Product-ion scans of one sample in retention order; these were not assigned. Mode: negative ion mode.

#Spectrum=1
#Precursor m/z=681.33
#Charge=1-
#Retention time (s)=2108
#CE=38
567.22 39
613.10 69
621.11 17
634.48 120
635.10 999
635.78 11
640.85 18
660.89 43
$$$$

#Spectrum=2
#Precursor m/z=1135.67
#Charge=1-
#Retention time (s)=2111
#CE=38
405.32 32
567.27 999
804.96 12
1074.21 12
1114.84 20
$$$$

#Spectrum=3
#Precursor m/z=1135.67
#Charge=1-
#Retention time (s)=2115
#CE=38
405.36 24
567.26 999
625.13 16
1074.99 17
1094.96 10
1114.60 24
1115.67 19
1117.42 12
1120.20 10
$$$$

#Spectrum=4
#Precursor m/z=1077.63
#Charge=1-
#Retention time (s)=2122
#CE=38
405.31 45
469.23 14
509.31 332
532.49 19
567.26 999
612.08 18
697.69 17
715.08 11
724.85 17
729.47 13
843.89 10
854.96 12
911.07 10
921.18 23
935.19 14
974.43 28
996.83 38
1017.00 47
1032.77 26
1034.57 13
1036.62 45
1041.01 45
1047.30 17
1055.03 25
1056.25 27
1057.20 27
1057.97 38
1060.48 48
1061.38 20
$$$$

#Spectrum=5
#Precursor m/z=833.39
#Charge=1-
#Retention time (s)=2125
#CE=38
265.03 999
360.84 84
461.15 45
652.82 71
653.95 56
673.01 113
680.76 77
691.79 66
695.15 62
698.80 72
719.21 156
729.27 102
732.88 86
745.01 126
749.15 71
749.86 78
752.51 45
753.27 98
764.88 51
771.27 69
772.46 175
773.74 242
786.94 714
788.71 77
789.44 67
793.06 178
793.86 64
796.95 87
803.23 63
804.44 64
812.99 360
814.16 166
815.21 177
816.24 75
818.04 117
818.65 99
$$$$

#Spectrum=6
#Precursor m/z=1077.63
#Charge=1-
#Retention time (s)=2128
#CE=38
405.51 14
509.32 262
521.86 12
567.24 999
590.00 15
609.05 22
650.86 12
670.14 16
709.91 12
718.10 12
721.53 13
729.09 12
760.53 19
818.14 12
833.49 24
846.61 13
851.23 12
922.32 12
953.33 35
987.13 16
996.81 17
997.42 13
1016.81 17
1032.06 14
1038.12 39
1047.35 22
1052.33 56
1056.70 40
1061.96 26
$$$$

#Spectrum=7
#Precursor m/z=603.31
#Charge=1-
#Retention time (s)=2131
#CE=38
567.25 999
582.91 14
$$$$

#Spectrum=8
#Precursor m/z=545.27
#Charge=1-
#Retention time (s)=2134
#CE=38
465.02 11
480.91 11
485.04 18
504.93 26
506.00 11
509.22 999
524.83 66
526.02 25
$$$$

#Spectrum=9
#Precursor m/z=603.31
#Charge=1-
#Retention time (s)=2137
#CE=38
567.25 999
583.00 10
$$$$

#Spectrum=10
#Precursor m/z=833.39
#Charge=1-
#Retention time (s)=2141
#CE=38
265.07 999
443.99 59
451.13 48
485.91 61
550.20 38
578.21 43
629.14 45
630.13 39
639.14 56
668.83 71
680.85 40
689.03 101
697.96 77
715.08 41
718.36 35
726.75 58
728.33 120
729.10 127
736.16 40
748.70 85
752.30 34
752.98 61
753.77 84
772.88 170
786.85 428
788.44 62
790.22 59
791.84 54
793.16 158
803.57 57
810.62 80
812.88 350
813.78 108
814.40 48
815.06 74
816.21 69
$$$$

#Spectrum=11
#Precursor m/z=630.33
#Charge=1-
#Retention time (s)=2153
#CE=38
279.16 195
345.13 156
388.12 148
406.88 107
419.09 232
449.57 120
470.62 129
482.58 136
483.32 188
494.87 95
504.06 236
505.77 228
506.76 108
511.82 212
529.95 136
531.11 241
542.80 190
544.93 111
549.90 109
560.93 128
562.79 125
567.50 207
569.91 580
584.15 609
586.16 446
589.81 522
591.00 387
600.44 124
603.03 129
608.76 171
610.03 908
610.98 999
612.58 217
613.23 105
620.32 147
621.05 221
$$$$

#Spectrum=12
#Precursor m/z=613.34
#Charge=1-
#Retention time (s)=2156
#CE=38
567.24 999
$$$$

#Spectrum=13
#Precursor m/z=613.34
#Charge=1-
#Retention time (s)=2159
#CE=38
567.25 999
$$$$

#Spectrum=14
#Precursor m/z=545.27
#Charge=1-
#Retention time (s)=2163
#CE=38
484.94 15
501.09 15
505.01 26
509.24 999
524.88 62
525.94 13
$$$$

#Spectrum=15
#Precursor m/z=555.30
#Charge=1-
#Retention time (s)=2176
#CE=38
509.22 999
$$$$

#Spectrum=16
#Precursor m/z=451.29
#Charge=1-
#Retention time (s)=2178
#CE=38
390.99 10
405.19 999
410.93 17
430.98 35
$$$$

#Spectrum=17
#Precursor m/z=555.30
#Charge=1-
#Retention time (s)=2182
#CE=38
509.23 999
$$$$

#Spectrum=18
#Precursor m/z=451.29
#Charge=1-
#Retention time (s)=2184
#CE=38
405.21 999
411.05 16
431.02 35
$$$$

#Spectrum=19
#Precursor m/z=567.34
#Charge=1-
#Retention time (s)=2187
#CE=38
211.24 10
243.24 34
405.18 999
549.26 12
$$$$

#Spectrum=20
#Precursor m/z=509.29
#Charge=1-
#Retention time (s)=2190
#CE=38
160.93 116
178.49 26
179.10 177
323.13 20
347.14 999
428.92 10
469.01 18
489.05 32
$$$$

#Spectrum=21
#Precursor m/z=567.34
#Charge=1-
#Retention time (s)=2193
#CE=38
243.16 33
405.21 999
549.41 14
$$$$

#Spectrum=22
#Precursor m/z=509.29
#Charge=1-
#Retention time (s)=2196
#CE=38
161.04 122
178.95 211
323.12 29
346.70 58
347.30 999
468.98 13
488.97 37
$$$$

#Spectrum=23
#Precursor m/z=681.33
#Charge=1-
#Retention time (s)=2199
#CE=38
567.31 25
575.07 11
612.93 81
635.01 999
640.92 18
641.86 20
660.99 40
661.96 34
$$$$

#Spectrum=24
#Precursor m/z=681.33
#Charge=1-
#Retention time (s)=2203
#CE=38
559.21 16
567.23 20
581.09 11
600.91 15
612.47 13
613.18 65
617.05 10
621.04 27
635.02 999
637.19 15
640.93 29
660.87 42
661.94 13
$$$$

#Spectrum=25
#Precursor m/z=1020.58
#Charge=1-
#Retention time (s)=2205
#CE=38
379.24 108
389.35 207
400.84 152
509.52 999
510.42 291
541.92 176
555.95 106
566.58 316
598.20 187
654.03 111
674.44 120
710.10 115
726.65 244
753.13 174
793.51 102
794.22 153
796.46 200
812.93 137
856.03 116
889.03 101
911.81 121
915.42 137
950.44 111
955.11 184
957.89 175
959.98 676
960.74 260
976.42 266
980.12 196
991.11 330
998.73 180
999.96 373
1001.10 521
1001.97 197
1003.00 149
1004.12 125
$$$$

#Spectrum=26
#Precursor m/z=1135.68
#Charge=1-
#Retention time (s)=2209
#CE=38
405.34 28
567.31 999
1104.92 13
1114.91 21
1116.41 13
$$$$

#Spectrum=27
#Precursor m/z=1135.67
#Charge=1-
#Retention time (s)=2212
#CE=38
405.32 26
567.31 999
1088.51 12
1115.12 11
$$$$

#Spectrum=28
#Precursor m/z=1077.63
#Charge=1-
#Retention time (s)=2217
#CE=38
367.39 26
381.44 21
404.99 11
509.24 319
561.45 11
567.32 999
574.41 12
720.21 14
838.50 21
848.90 11
972.60 23
993.81 14
1016.53 26
1017.56 31
1024.75 10
1031.23 20
1039.24 15
1041.25 13
1056.93 20
1057.91 13
1058.93 29
1060.88 10
1061.72 36
1062.93 21
$$$$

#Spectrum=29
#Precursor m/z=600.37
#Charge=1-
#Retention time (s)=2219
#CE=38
300.97 67
341.42 147
348.06 125
352.16 88
366.99 122
435.64 145
440.07 63
448.16 80
456.03 239
461.13 119
467.19 67
474.02 66
475.89 81
496.07 112
498.13 89
500.09 199
510.11 999
511.35 95
520.84 191
531.76 73
533.05 75
535.15 112
536.05 97
537.13 131
538.10 74
540.22 363
543.99 91
552.14 191
556.09 248
561.11 300
562.45 108
578.55 397
580.06 519
580.94 514
582.37 169
591.25 89
$$$$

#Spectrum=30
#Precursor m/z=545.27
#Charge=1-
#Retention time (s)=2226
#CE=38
420.97 10
484.89 19
501.11 13
504.97 25
509.22 999
524.91 45
525.95 14
$$$$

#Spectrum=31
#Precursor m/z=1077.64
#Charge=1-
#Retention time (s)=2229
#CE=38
367.29 42
456.71 10
509.31 256
557.14 10
567.23 999
567.87 27
569.08 13
650.96 14
684.20 14
811.02 14
812.47 16
825.29 25
833.30 11
852.50 20
858.74 11
863.49 17
891.17 12
906.91 11
920.74 11
940.28 11
952.96 11
953.84 14
996.80 13
1005.33 15
1015.00 24
1018.19 14
1033.14 17
1035.09 20
1040.25 23
1045.96 19
1050.00 14
1055.52 29
1056.96 31
1058.47 64
1063.21 14
1064.68 27
$$$$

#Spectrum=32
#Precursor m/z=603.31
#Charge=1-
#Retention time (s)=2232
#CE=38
567.26 999
582.99 11
$$$$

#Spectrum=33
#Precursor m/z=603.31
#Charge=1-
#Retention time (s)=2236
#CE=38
567.27 999
582.96 19
$$$$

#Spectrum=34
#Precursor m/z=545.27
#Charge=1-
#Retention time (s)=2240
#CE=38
465.03 10
485.02 15
486.16 13
504.82 20
509.30 999
524.94 32
525.88 14
$$$$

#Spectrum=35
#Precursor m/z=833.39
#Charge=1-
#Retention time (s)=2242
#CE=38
265.07 999
342.89 51
431.23 56
463.16 63
512.92 43
513.63 44
521.15 45
567.10 68
572.59 65
609.03 51
619.40 67
648.96 46
668.40 85
680.08 63
689.44 88
709.23 45
712.76 47
729.11 85
741.39 47
770.40 59
772.29 161
786.32 127
787.13 377
788.33 118
789.06 135
789.73 61
790.38 133
792.42 172
793.05 74
795.54 52
812.51 107
813.32 100
814.36 117
815.12 76
815.89 52
816.60 60
$$$$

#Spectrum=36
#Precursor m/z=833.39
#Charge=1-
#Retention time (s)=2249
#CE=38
264.42 88
265.09 999
515.99 81
523.18 138
571.09 81
576.87 121
597.00 134
661.15 101
665.12 82
669.77 82
686.78 91
689.89 113
712.95 137
719.29 103
726.92 178
729.02 129
746.20 97
752.80 81
753.91 130
760.29 134
768.83 159
771.56 157
772.32 215
772.99 123
787.06 860
789.12 175
790.90 130
792.77 373
794.62 239
803.75 86
811.91 104
812.94 551
813.84 195
814.61 351
815.99 261
822.42 75
$$$$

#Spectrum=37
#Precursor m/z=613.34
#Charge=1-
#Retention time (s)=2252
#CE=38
567.26 999
$$$$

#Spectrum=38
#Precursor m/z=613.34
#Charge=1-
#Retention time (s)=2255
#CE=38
567.25 999
$$$$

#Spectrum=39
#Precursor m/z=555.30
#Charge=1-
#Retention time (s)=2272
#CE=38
509.21 999
$$$$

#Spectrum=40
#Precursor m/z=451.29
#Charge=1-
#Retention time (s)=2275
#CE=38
391.02 11
405.22 999
411.04 18
430.91 52
$$$$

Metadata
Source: Homo sapiens
Mass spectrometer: Thermo LTQ XL
Treatment: delipidation
Method: reversed phase C18, LC-MS/MS, Thermo LTQ XL
Material: LAT1-4F2hc complex purified from HEK cells
Genotype: wild type
Sample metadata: chromatography: Reversed phase; Thermo Acclaim PepMap 100 C18 (150 x 0.007 mm, 3um, 100A)
Data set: LAT1-4F2hc Lipidomics
